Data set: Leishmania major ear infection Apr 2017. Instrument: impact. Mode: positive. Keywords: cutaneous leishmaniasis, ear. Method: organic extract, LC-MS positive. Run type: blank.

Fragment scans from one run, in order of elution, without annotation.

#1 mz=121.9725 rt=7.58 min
79.0602:87 80.0569:59 83.0698:100 90.9434:28 106.0316:72

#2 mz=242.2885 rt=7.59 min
99.0484:11 113.0223:8 129.0635:15 133.0258:7 145.0499:6 147.0540:7 156.0389:8 202.1000:7 223.1614:10 242.2896:100

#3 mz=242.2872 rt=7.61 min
95.0052:7 96.0880:7 107.0647:12 129.0200:7 129.1672:8 131.0305:15 134.0821:7 138.0666:10 145.0480:9 242.2904:100

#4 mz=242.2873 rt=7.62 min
85.1088:7 86.1024:6 95.0217:10 129.0554:19 223.1655:7 224.1098:8 240.0018:5 242.2870:100

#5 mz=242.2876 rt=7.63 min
100.1065:5 113.0180:10 126.1312:7 129.0553:9 141.1502:11 145.0468:5 168.1135:5 186.1291:8 242.2883:100

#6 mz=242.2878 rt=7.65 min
77.0107:8 85.1110:8 90.9861:10 95.0150:6 207.1329:5 226.0859:6 227.1315:4 242.2859:100

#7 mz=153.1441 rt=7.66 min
91.0610:5 96.0886:14 111.0970:8 153.1449:100

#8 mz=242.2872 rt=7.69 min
85.1095:17 95.0144:7 113.0210:7 114.0208:7 115.0216:7 129.0490:10 145.0506:7 175.1239:7 203.0969:7 242.2872:100

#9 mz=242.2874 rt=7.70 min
85.1078:10 107.9697:10 124.0969:10 127.0429:12 129.0550:12 145.0515:7 151.0327:10 203.9939:10 227.1465:9 242.2851:100

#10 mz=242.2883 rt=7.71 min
107.0707:7 111.0403:10 113.0201:7 129.0510:4 145.0504:10 154.0731:7 181.0850:10 183.0109:4 223.1504:4 242.2868:100

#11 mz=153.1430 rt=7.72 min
93.0733:4 96.0867:8 98.0860:7 107.0553:10 135.0960:7 136.0962:18 153.1422:100

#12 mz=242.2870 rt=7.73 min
87.0844:6 95.0133:6 96.0225:7 109.0756:7 113.0213:5 129.0521:17 134.0730:6 163.0740:6 173.1106:6 242.2857:100

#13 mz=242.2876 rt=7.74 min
86.1124:10 124.0999:8 155.0479:9 175.0977:11 207.1383:5 242.2897:100

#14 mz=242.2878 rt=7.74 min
79.0265:8 91.0618:8 97.0736:7 111.0340:7 129.0549:35 145.0523:12 169.1407:13 195.0623:7 214.1394:8 242.2862:100

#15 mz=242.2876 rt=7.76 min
77.0145:7 81.0469:5 85.1086:12 111.0376:4 113.0258:18 129.0555:11 154.1423:6 215.8919:5 227.1174:5 242.2870:100

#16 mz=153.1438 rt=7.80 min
82.0622:7 91.0590:10 93.0464:8 96.0852:15 110.0865:5 124.0924:9 153.1450:100

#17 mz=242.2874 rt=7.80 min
77.0146:6 81.0762:7 111.0357:8 129.0564:18 145.0490:6 146.0523:5 149.0357:12 170.0610:8 242.2883:100

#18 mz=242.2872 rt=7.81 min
85.1095:6 111.0419:6 113.0244:7 123.0835:9 129.0540:23 131.0308:7 142.1685:6 145.0492:14 203.0941:6 242.2868:100

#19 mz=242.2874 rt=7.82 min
113.0213:4 129.0546:14 197.1165:5 242.2858:100

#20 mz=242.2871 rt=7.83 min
79.0626:12 85.1080:14 100.1173:9 121.0839:8 128.1029:12 147.0319:11 149.0355:7 160.0931:8 162.1220:10 242.2864:100

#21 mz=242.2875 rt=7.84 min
107.0599:8 113.0171:20 115.0137:8 134.0908:5 145.0454:6 147.0828:7 242.2866:100

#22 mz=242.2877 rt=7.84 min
93.0786:5 109.0885:5 112.0544:7 113.0249:6 129.0531:24 130.0500:6 133.0296:8 160.0953:6 205.1090:5 242.2874:100

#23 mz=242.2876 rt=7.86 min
81.0801:6 113.0212:20 129.0523:19 131.0310:8 147.0406:7 156.0833:4 181.0893:9 223.1606:6 223.8756:7 242.2882:100

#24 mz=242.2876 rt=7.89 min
77.0135:13 122.0618:5 129.0531:10 134.0863:11 168.0717:11 223.1624:10 226.1600:7 242.2854:100

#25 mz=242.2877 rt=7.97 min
85.1097:7 95.0223:11 120.0315:9 129.0524:42 141.1720:7 152.1073:7 160.0944:12 223.1703:11 226.1175:8 242.2882:100

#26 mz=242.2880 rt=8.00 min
96.9187:12 98.0516:7 113.0237:29 129.0352:7 161.0585:8 176.1251:7 197.1064:10 242.2872:100

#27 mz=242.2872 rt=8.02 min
85.1075:9 123.0815:11 128.9352:5 129.0520:21 130.0555:5 142.1659:8 143.0681:9 158.0990:5 163.0740:7 242.2878:100

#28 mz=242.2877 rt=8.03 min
77.0128:11 85.1071:8 106.0712:5 113.0280:5 133.0280:4 134.9873:5 160.0939:6 176.1167:4 229.1371:7 242.2870:100

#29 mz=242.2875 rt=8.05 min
81.0786:6 95.0056:4 115.0189:11 130.0533:4 160.0859:5 226.2134:5 242.2884:100

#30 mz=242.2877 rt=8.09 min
85.1039:8 95.0208:7 117.0756:7 120.0494:7 123.0898:6 127.0386:6 129.0547:21 142.1236:6 186.0723:7 242.2876:100

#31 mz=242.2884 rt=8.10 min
85.1073:5 95.0259:5 111.0440:7 122.0479:5 129.0519:20 145.0586:9 146.0555:5 201.1166:8 227.1373:7 242.2879:100

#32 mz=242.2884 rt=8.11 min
85.1095:6 105.0760:6 111.0467:11 127.0370:12 129.0312:8 129.0570:9 131.0355:6 141.1344:6 222.9018:7 242.2861:100

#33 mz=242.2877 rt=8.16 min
83.0587:8 113.0221:15 119.0325:9 129.0563:7 145.0533:10 147.0446:8 214.1284:7 223.1753:11 230.8574:9 242.2891:100

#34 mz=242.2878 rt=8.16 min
81.0773:5 82.0505:7 85.1083:21 95.0772:10 113.0229:4 129.0513:3 145.0475:5 161.0879:3 242.2884:100

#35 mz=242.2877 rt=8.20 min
113.0245:9 114.0253:8 129.0469:5 129.0766:7 131.0314:6 153.0446:6 168.0630:7 173.0884:7 214.1093:6 242.2858:100

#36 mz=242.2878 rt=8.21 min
111.0413:7 129.0565:15 145.0453:10 215.1037:5 242.2850:100

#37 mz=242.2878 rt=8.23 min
86.1089:7 113.0267:15 129.0283:7 129.0509:27 150.0726:8 242.2884:100

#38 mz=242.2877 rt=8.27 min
129.0541:16 133.0270:3 134.0766:4 145.0503:4 160.1186:5 167.0913:5 199.2341:5 242.2905:100

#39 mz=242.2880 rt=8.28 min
102.1360:10 113.0203:9 129.0488:11 133.0318:7 136.0443:7 145.0501:6 148.0857:7 155.0713:7 188.1243:7 242.2896:100

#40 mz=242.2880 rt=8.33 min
85.1065:11 95.0081:7 111.0412:6 113.0176:5 116.9974:7 135.0956:9 136.0528:6 184.1150:8 227.1460:4 242.2895:100

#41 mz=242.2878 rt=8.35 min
85.1087:9 99.0089:7 112.0473:6 113.0203:13 113.0488:6 127.0351:7 130.0578:11 178.0944:4 223.1664:5 242.2862:100

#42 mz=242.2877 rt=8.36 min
85.1064:19 111.0452:13 111.0631:7 113.0249:18 115.0171:9 129.0545:30 133.0272:12 225.1459:13 242.2868:100

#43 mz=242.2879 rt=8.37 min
95.0240:6 112.0478:10 113.0012:7 115.0142:5 129.0535:8 131.0637:6 145.0487:17 147.0358:7 203.1023:5 242.2868:100

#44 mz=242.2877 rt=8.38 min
77.0136:4 85.1084:18 93.0751:5 95.0104:11 107.0018:6 111.0421:16 115.0115:5 129.0532:24 185.0876:5 242.2873:100

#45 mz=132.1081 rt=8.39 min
86.1032:100 87.1024:11 88.0138:4 89.0071:20 97.0161:11 98.0102:16 106.0248:44 108.0200:11 116.9760:9 118.9694:5

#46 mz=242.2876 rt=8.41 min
86.1086:8 113.0225:17 128.0378:6 129.0528:21 134.0990:13 195.0934:8 242.2889:100

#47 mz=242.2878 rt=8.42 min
95.0564:8 108.0770:11 129.0507:7 131.0298:5 133.0192:11 160.0908:4 182.0955:7 242.2900:100

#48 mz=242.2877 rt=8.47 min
85.0928:12 85.1088:22 105.0504:10 112.0449:11 115.0187:12 129.0523:20 133.0292:11 145.0499:8 175.0352:11 242.2878:100

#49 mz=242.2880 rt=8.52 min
85.1092:12 88.0117:6 96.0145:5 105.0753:5 129.0550:7 145.0508:5 146.0581:9 202.1036:4 228.0932:5 242.2895:100

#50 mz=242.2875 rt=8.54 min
85.1063:5 111.0417:11 128.9581:7 129.0529:20 133.0324:4 133.0712:7 136.0535:6 145.0495:10 174.1188:5 242.2878:100

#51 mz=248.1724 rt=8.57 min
83.0707:7 107.0780:10 109.0861:6 124.0417:5 124.0931:100 125.0975:10 134.0810:7 146.0882:5 148.0900:14 189.1203:11

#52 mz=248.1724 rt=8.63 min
83.0674:16 107.0664:10 124.0930:100 125.0970:6 148.0908:15 165.1187:8 166.1208:4 187.1013:3 191.0996:3 206.1428:6

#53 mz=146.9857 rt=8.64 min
100.1195:7 100.9556:10 120.9445:8 121.9735:20 122.9760:7 123.9703:100 124.9655:9 131.9673:17 133.9681:49 146.9866:7

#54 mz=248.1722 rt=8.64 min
83.0683:7 107.0724:6 124.0931:100 125.0956:6 148.0908:12 165.1163:10 206.1351:4 231.1451:5

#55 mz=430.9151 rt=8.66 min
90.9835:100 92.9889:11 108.0932:12 158.9707:21 184.8894:8 226.9513:15 301.8881:7 375.1938:12 428.3069:9 429.3027:14

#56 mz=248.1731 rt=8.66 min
83.0681:17 107.0701:5 124.0927:100 125.0735:3 125.0964:6 133.0847:3 148.0904:19 149.0930:4 165.1157:5 189.1232:4

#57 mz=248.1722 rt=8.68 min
83.0665:5 107.0635:5 124.0731:11 124.0935:100 125.0966:22 148.0897:18 165.1165:11 167.1286:4 189.1057:3 232.2085:3

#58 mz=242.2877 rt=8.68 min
85.1059:9 112.0349:8 129.0578:7 131.0290:7 132.0417:7 242.2878:100

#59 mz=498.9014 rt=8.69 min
81.0763:11 88.0555:12 90.9846:100 94.8754:16 96.0797:14 101.0825:13 122.1106:13 123.0860:15 226.9544:26 362.9270:14

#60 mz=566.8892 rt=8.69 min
90.9850:100 158.9712:26 226.9590:45 282.2726:38 283.2896:14 300.8864:12 310.3202:26 311.3299:15 322.8687:14 430.9092:19

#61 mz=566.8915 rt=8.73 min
85.1091:14 89.0666:11 90.9830:100 158.9690:21 162.0420:10 200.1235:12 226.9564:40 231.1200:9 282.2839:10 308.8667:10

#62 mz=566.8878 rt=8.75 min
88.0473:10 90.9828:100 104.1145:10 121.0702:13 124.9436:9 158.9730:9 226.9525:20 237.0866:11 310.3210:9 442.3940:10

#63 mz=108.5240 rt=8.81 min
75.0085:13 84.0086:5 88.0128:66 93.0162:18 97.0169:100 102.9499:13 104.9584:17 106.0217:81 107.0224:19

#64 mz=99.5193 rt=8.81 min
75.9530:3 79.0062:7 88.0122:63 89.0130:22 92.9537:15 93.9632:7 95.9537:3 97.0179:100 98.0161:32

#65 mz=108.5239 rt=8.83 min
74.9503:7 75.0052:8 79.0060:9 88.0140:21 89.0169:8 93.0145:9 97.0167:100 98.0107:13 102.9653:8 106.0238:27

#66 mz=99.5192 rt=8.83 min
74.9454:5 76.9379:4 79.0073:18 87.9956:5 88.0126:7 89.0102:17 92.9546:22 97.0163:100 97.1317:4 98.0145:18

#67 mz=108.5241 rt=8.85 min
75.0055:14 76.9388:9 84.0099:34 86.0097:11 86.9965:10 89.0088:14 93.0173:10 97.0163:100 98.0141:29 106.0209:90

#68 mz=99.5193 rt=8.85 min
74.9454:10 74.9833:4 79.0065:6 79.0238:8 86.9511:5 88.0130:5 89.0098:12 92.9546:11 97.0170:100 98.0149:14

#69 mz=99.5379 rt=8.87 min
74.9349:6 79.0063:23 79.0280:11 87.0115:8 88.0111:24 92.9559:17 94.9430:7 97.0165:100 97.0989:7 98.0117:25

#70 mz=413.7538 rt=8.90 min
84.9665:26 104.1118:36 118.9260:23 136.9373:49 154.9474:100 172.9566:98 176.9391:25 190.9688:53 213.9805:32 340.8815:19

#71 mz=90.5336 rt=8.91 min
74.9853:45 79.0280:29 81.9477:29 86.0302:42 87.0106:98 87.9540:41 88.0109:29 88.0314:100

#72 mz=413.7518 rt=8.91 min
84.9667:70 136.9376:100 154.9462:73 172.9561:44 184.9909:26 190.9641:85 194.9520:33 208.9775:43 310.9234:25 370.8809:30

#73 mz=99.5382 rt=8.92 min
74.9440:15 76.9392:10 79.0260:19 87.0117:14 88.0112:38 88.0318:18 89.0098:10 90.9540:10 96.0167:36 97.0161:100

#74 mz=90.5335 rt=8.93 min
74.9832:23 77.0272:18 79.0254:29 82.9513:12 86.0276:24 87.0114:100 87.0798:13 88.0146:30 88.0312:35 89.0104:18

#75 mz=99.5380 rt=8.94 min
74.9440:13 87.0117:31 88.0106:45 88.0309:14 89.0108:10 90.9573:16 92.9558:11 96.0154:38 97.0163:100 97.0372:8

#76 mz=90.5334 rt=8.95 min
77.0222:19 79.0244:19 87.0120:100 88.0117:36 88.0312:73 89.0065:43

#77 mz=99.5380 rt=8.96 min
86.0296:12 87.0110:40 88.0118:39 88.0318:44 89.0106:26 90.9539:21 92.9547:18 96.0155:44 97.0172:100 98.0155:17

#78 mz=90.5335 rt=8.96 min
77.9708:12 79.0236:13 85.0102:21 87.0130:100 88.0123:58 88.0304:56 88.0762:17

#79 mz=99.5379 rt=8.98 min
75.0199:7 79.0267:11 87.0115:73 88.0092:24 88.0289:27 90.9537:35 95.9692:11 96.0166:73 97.0163:100 98.0138:34

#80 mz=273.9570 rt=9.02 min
84.9663:100 102.9759:12 158.9225:12 176.9436:14 204.9489:11 210.9510:13 212.9497:25 224.8653:11 228.9644:15 254.9159:14

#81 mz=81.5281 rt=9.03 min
76.4674:4 76.5233:100 76.5654:3 79.0258:9

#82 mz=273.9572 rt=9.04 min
84.9668:100 102.9747:13 154.9687:13 158.9347:16 183.9105:20 194.9490:16 226.7757:12 227.9437:15 234.9551:20 252.9719:13

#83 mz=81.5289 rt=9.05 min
74.9832:3 76.4925:3 76.5229:100 77.5273:3 79.0252:15

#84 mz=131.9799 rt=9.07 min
79.0064:17 80.9977:17 86.1037:26 90.9541:100 97.0145:53 99.0115:77 106.0217:66 108.9935:53 113.9681:18 122.0275:16

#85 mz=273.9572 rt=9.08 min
84.9678:100 158.9367:21 168.9296:27 169.9323:18 185.8663:15 188.9744:16 209.9595:15 226.9703:33 234.9553:56 239.2804:15

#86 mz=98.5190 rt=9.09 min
78.0045:4 86.0176:6 87.0117:100 88.0127:4 90.9554:22 92.9542:2 95.0734:3 96.0155:86 96.0919:4 97.0177:22

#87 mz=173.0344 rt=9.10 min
79.0046:13 84.9677:45 90.9090:13 97.0127:26 99.0102:57 104.0122:18 113.9726:22 117.9504:11 122.0262:100 150.0190:82

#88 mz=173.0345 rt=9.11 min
79.0066:21 84.9665:31 90.9112:19 97.0150:21 99.0107:94 104.0146:17 122.0250:100 127.0017:24 132.0092:35 150.0175:39

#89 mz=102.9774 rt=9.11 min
77.0242:9 79.0252:48 80.9985:8 84.9717:9 86.0269:8 88.0300:100 90.0267:7 97.0135:5 97.0349:70 99.0065:6

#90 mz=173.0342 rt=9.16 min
81.0014:28 84.9672:33 97.0135:39 97.9770:28 99.0100:68 104.0159:28 122.0246:100 127.0068:24 132.0095:26 150.0196:52

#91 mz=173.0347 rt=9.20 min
80.9990:22 84.9671:43 99.0117:72 104.0169:56 122.0247:100 127.0038:24 132.0084:44 145.0128:22 148.9806:59 150.0194:56

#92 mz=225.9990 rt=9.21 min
84.9645:21 116.9778:31 117.9845:27 118.9465:25 145.9358:16 156.9799:34 174.9892:100 178.9803:20 184.9725:29 186.9639:18

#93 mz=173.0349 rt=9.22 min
79.0044:18 84.9661:27 97.0161:31 99.0105:46 104.0137:48 108.9938:11 122.0253:100 127.0017:17 132.0082:30 150.0202:46

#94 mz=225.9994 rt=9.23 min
74.9598:27 84.9680:24 90.9540:23 116.9792:48 118.9482:53 135.9574:23 156.9794:30 158.9941:28 174.9883:100 184.9725:63

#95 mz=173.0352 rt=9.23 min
79.0052:15 88.0230:19 97.0135:30 99.0112:48 104.0129:25 122.0248:100 125.9723:16 127.0049:20 132.0101:25 150.0203:40

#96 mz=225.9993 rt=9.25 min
84.9670:19 90.9548:24 101.9556:15 113.9679:11 116.9775:37 118.9497:22 138.9687:12 174.9886:100 175.9906:12 184.9733:58

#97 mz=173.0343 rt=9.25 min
79.0105:16 81.0001:30 88.0197:18 97.0138:30 99.0102:35 104.0171:26 122.0235:100 127.0045:27 132.0080:51 150.0195:43

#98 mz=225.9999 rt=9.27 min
90.9550:30 113.9701:36 117.9847:24 118.9465:28 135.9497:25 136.9577:33 158.9981:28 174.9896:100 180.9521:28 184.9731:73

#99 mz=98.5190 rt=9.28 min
78.0030:3 80.0557:4 84.0119:6 86.0103:4 87.0112:57 89.0117:6 90.9557:26 91.9535:4 96.0168:100 97.0168:19

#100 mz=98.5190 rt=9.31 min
78.0044:5 79.0056:5 86.0118:10 87.0109:100 88.0133:6 88.0308:12 90.9531:22 95.0371:6 96.0161:86 97.0162:20
